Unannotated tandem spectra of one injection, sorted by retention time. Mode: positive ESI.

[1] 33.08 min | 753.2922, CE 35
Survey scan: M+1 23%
719.1222 : 111 | 687.2891 : 158 | 662.3269 : 103 | 650.8773 : 110 | 619.2844 : 103 | 591.3362 : 999 | 590.2686 : 277 | 573.1449 : 341 | 485.2377 : 95 | 445.1468 : 96

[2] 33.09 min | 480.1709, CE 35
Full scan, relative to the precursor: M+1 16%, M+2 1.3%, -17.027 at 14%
463.2776 : 999 | 421.7575 : 199 | 416.7514 : 87 | 415.2405 : 76 | 413.2791 : 81 | 405.3672 : 145 | 352.1010 : 378 | 333.3900 : 93 | 243.1247 : 92 | 206.0973 : 98

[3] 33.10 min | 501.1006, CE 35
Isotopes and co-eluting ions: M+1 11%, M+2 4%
483.3412 : 312 | 482.2790 : 999 | 464.2905 : 166 | 457.4127 : 132 | 439.4569 : 68 | 438.4006 : 64 | 333.1413 : 44 | 305.2712 : 341 | 234.1850 : 104

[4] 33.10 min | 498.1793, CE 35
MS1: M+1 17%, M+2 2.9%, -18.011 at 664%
488.9115 : 371 | 480.3577 : 999 | 479.7496 : 327 | 462.3530 : 183 | 452.2898 : 191 | 432.2829 : 148 | 418.4041 : 113 | 377.0978 : 113 | 302.9466 : 112 | 277.1658 : 757

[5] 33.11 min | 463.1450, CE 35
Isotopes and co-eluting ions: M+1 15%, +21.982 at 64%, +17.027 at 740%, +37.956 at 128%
456.6565 : 272 | 445.1675 : 999 | 419.8163 : 276 | 419.1674 : 523 | 416.8197 : 163 | 334.1534 : 153 | 322.2658 : 310 | 317.1344 : 171 | 288.9973 : 135 | 264.7341 : 135

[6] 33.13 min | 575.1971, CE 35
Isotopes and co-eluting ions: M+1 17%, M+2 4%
557.1126 : 119 | 556.3707 : 50 | 494.1486 : 41 | 479.0551 : 55 | 399.2268 : 42 | 237.1178 : 999 | 200.9030 : 83 | 162.9845 : 106

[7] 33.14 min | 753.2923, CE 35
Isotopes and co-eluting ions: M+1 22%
735.3803 : 122 | 709.4161 : 137 | 697.4918 : 77 | 678.1467 : 93 | 631.4461 : 87 | 591.6790 : 74 | 591.0616 : 999 | 573.2408 : 167 | 564.6205 : 75 | 515.4202 : 193

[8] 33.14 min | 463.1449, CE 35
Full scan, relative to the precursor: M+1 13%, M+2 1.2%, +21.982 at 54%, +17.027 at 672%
454.2066 : 541 | 445.2992 : 999 | 440.9164 : 600 | 439.2160 : 571 | 419.6624 : 539 | 418.9276 : 965 | 387.3059 : 338 | 320.2208 : 369 | 285.3013 : 391 | 185.1625 : 451

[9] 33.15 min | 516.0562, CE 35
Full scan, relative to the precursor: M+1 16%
498.3911 : 238 | 497.4053 : 454 | 487.8494 : 51 | 479.1324 : 69 | 384.0974 : 999 | 353.6801 : 52 | 348.0217 : 55 | 330.0597 : 81 | 318.0836 : 332 | 313.3353 : 71

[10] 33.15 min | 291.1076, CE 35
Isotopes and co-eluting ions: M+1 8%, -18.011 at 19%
276.2588 : 150 | 273.0739 : 999 | 263.2040 : 238 | 246.8640 : 117 | 230.9975 : 423 | 229.2172 : 68 | 213.0484 : 88 | 202.8577 : 65 | 189.9955 : 123 | 127.0274 : 77

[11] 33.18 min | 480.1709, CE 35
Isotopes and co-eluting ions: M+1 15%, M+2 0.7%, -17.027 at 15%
462.5483 : 999 | 417.4181 : 146 | 395.3289 : 165 | 394.4156 : 128 | 349.2281 : 128 | 300.8207 : 290 | 294.9973 : 189 | 222.1961 : 127 | 205.0978 : 155 | 187.9849 : 291

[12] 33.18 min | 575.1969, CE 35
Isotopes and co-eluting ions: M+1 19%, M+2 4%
557.3044 : 76 | 556.4131 : 49 | 399.1633 : 65 | 237.0720 : 999 | 201.1252 : 45 | 162.9511 : 99

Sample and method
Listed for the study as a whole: Petroselinum crispum, blank sample
Mass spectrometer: LTQ-FT (Thermo Fisher Scientific)
This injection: organism: Petroselinum crispum; treatment: cultivation shelf grown; tissue: root; cultivar: Paramount
Dataset: LC-MS analysis of parsley
Repository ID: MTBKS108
